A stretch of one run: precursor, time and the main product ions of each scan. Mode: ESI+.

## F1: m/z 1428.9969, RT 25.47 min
ions:
  575.7557: 27
  576.6753: 36
  577.6578: 100
  578.6505: 36
  580.2896: 27
  826.5802: 30
  850.6676: 27
  851.5735: 95
  852.4995: 81
  853.7208: 99
  854.6351: 42
  855.5406: 25
  879.2721: 31
  1412.1663: 32

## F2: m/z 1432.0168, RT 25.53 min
ions:
  575.6521: 39
  580.7604: 28
  583.8249: 20
  838.6945: 73
  854.7378: 46
  855.6583: 27
  857.6169: 100
  864.3309: 45
  913.8157: 20
  1153.9883: 37
  1374.9868: 21
  1385.0856: 22
  1413.7708: 45
  1414.4609: 44

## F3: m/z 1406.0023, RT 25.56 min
ions:
  573.6363: 28
  581.9323: 27
  836.7692: 41
  839.9918: 35
  856.4604: 24
  857.4415: 60
  859.4507: 24
  871.6182: 26
  1274.4990: 50
  1352.1870: 49
  1371.3472: 100
  1377.0457: 25
  1388.0309: 74
  1388.7828: 86

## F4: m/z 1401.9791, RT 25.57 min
ions:
  549.5513: 31
  550.5470: 29
  551.4812: 14
  577.4716: 27
  578.5809: 30
  579.7632: 18
  823.5497: 39
  824.5869: 100
  825.6547: 64
  833.7000: 7
  850.3668: 7
  851.7115: 42
  852.6780: 96
  853.6431: 77

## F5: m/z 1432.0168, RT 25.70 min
ions:
  347.1030: 23
  575.7963: 36
  580.7607: 19
  837.6106: 49
  853.6943: 74
  854.5862: 23
  855.5304: 25
  857.9457: 32
  867.4796: 26
  882.5712: 18
  1178.0710: 17
  1179.8630: 21
  1230.1992: 19
  1414.5071: 100

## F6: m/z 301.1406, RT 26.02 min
ions:
  106.1258: 40
  109.1152: 71
  159.1404: 30
  161.2113: 33
  164.9331: 81
  201.1055: 85
  209.1976: 66
  227.1061: 78
  238.1942: 44
  255.2646: 100
  259.1025: 42
  265.1756: 83
  282.2648: 53

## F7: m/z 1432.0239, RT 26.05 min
ions:
  577.6724: 33
  578.6870: 39
  579.7327: 51
  580.7457: 34
  852.5806: 67
  853.6284: 100
  854.5553: 58
  855.5375: 40
  857.5167: 10
  1149.1649: 11
  1180.0192: 11
  1372.8435: 10
  1413.3098: 14
  1414.2418: 17

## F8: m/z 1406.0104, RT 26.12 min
ions:
  811.4529: 12
  814.4548: 12
  855.3696: 19
  857.5898: 13
  871.5389: 12
  1069.2616: 12
  1238.8849: 14
  1316.5569: 12
  1326.3037: 11
  1338.8073: 15
  1351.4628: 19
  1359.0187: 20
  1388.0576: 100
  1389.8091: 16

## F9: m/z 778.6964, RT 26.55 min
ions:
  479.5292: 13
  481.5291: 10
  493.5443: 22
  507.5430: 100
  509.5306: 6
  519.5488: 20
  521.5612: 15
  533.5641: 17
  535.5503: 44
  547.5527: 22
  561.5822: 13
  575.5853: 5
  743.6548: 20
  761.7510: 21

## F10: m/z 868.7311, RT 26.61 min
ions:
  519.5448: 7
  521.5881: 14
  522.5804: 31
  523.5842: 26
  545.5840: 9
  547.5990: 6
  571.5867: 32
  573.6181: 20
  597.5924: 25
  599.6767: 20
  625.6514: 8
  833.8011: 9
  851.8103: 100
  868.7299: 50

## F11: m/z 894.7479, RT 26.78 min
ions:
  311.2535: 6
  547.5789: 30
  548.5610: 23
  549.5557: 21
  573.5953: 18
  597.5953: 19
  599.5928: 13
  622.6437: 8
  623.5873: 42
  625.6113: 9
  651.5935: 9
  859.7859: 8
  877.1980: 7
  877.8429: 100

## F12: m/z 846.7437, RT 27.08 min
ions:
  546.6218: 14
  547.6198: 35
  548.6037: 62
  549.5884: 30
  573.6509: 39
  574.6328: 100
  575.6125: 63
  576.6200: 25
  577.6196: 11
  602.6639: 10
  810.8049: 8
  811.8360: 7
  828.8487: 39
  829.8439: 43

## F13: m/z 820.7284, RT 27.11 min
ions:
  520.5530: 10
  521.5624: 19
  522.5645: 27
  523.5672: 18
  547.6133: 43
  548.5942: 100
  549.5628: 85
  550.5524: 23
  551.5669: 14
  575.5966: 15
  576.6107: 22
  577.6014: 19
  802.8029: 10
  803.8085: 20

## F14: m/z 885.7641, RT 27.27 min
ions:
  562.6509: 6
  573.5916: 7
  574.5878: 9
  586.6015: 7
  587.6083: 18
  588.5602: 36
  589.6108: 4
  599.6097: 11
  600.5931: 19
  602.6840: 7
  613.6153: 8
  614.6215: 15
  850.9207: 10
  868.8850: 100

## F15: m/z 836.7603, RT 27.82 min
ions:
  535.6030: 13
  536.5953: 29
  537.6149: 27
  538.6037: 23
  549.6239: 32
  550.5873: 65
  551.6156: 41
  562.6278: 35
  563.6270: 63
  564.6211: 100
  565.6206: 65
  576.6301: 16
  577.6398: 17
  578.6617: 20

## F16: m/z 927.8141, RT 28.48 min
ions:
  550.7848: 6
  577.6210: 47
  578.5781: 87
  580.7257: 23
  602.5435: 7
  603.7535: 8
  604.5513: 18
  605.6381: 10
  606.8503: 6
  628.8307: 14
  630.5670: 7
  892.9560: 8
  910.1607: 9
  910.9831: 100

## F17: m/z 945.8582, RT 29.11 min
ions:
  577.6616: 22
  593.6987: 9
  595.4565: 10
  603.7010: 14
  604.6552: 13
  636.2068: 22
  645.8849: 25
  646.8223: 16
  663.8508: 21
  738.8016: 14
  833.9748: 10
  885.9529: 34
  929.0076: 100
  945.8492: 53

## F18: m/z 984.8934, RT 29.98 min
ions:
  575.6252: 6
  601.6678: 11
  605.6847: 5
  629.7402: 5
  633.6746: 8
  659.7009: 7
  683.6353: 6
  685.7920: 24
  687.7076: 31
  711.7135: 6
  713.7460: 21
  949.9919: 11
  968.0207: 61
  984.8842: 100

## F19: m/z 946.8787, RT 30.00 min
ions:
  549.5956: 25
  563.5788: 40
  577.6031: 13
  591.6765: 30
  619.7657: 27
  631.7036: 12
  647.7141: 100
  659.6985: 31
  661.6777: 16
  673.7929: 48
  675.6899: 44
  687.7026: 28
  929.9282: 62
  946.8881: 54

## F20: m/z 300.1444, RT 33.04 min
ions:
  118.9748: 56
  144.1077: 10
  189.2117: 18
  212.1908: 18
  240.2688: 22
  243.2602: 37
  245.1398: 100
  282.3046: 70
  283.3331: 10

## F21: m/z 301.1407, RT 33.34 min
ions:
  284.2957: 100

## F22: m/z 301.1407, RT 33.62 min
ions:
  284.2958: 100

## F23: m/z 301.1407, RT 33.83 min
ions:
  106.0863: 57
  284.2931: 100

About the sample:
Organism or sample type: Homo sapiens
MS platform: LTQ Orbitrap Velos
Study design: Lipidomics of human cell lines to see how Zika virus infection changes host lipids, especially sphingolipids. Huh7 cells were mock or Zika infected for 24 and 48 h, HEK293T cells expressed ZIKV NS4B versus empty vector, and Huh7 cells were treated with sphingolipid synthesis inhibitors versus vehicle.
Run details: method: positive ion mode lipidomics, LC-MS/MS; strain: Huh7 cell line; material: cultured cells (lipid extract); dose: 30 uM; time: 72 h
Title: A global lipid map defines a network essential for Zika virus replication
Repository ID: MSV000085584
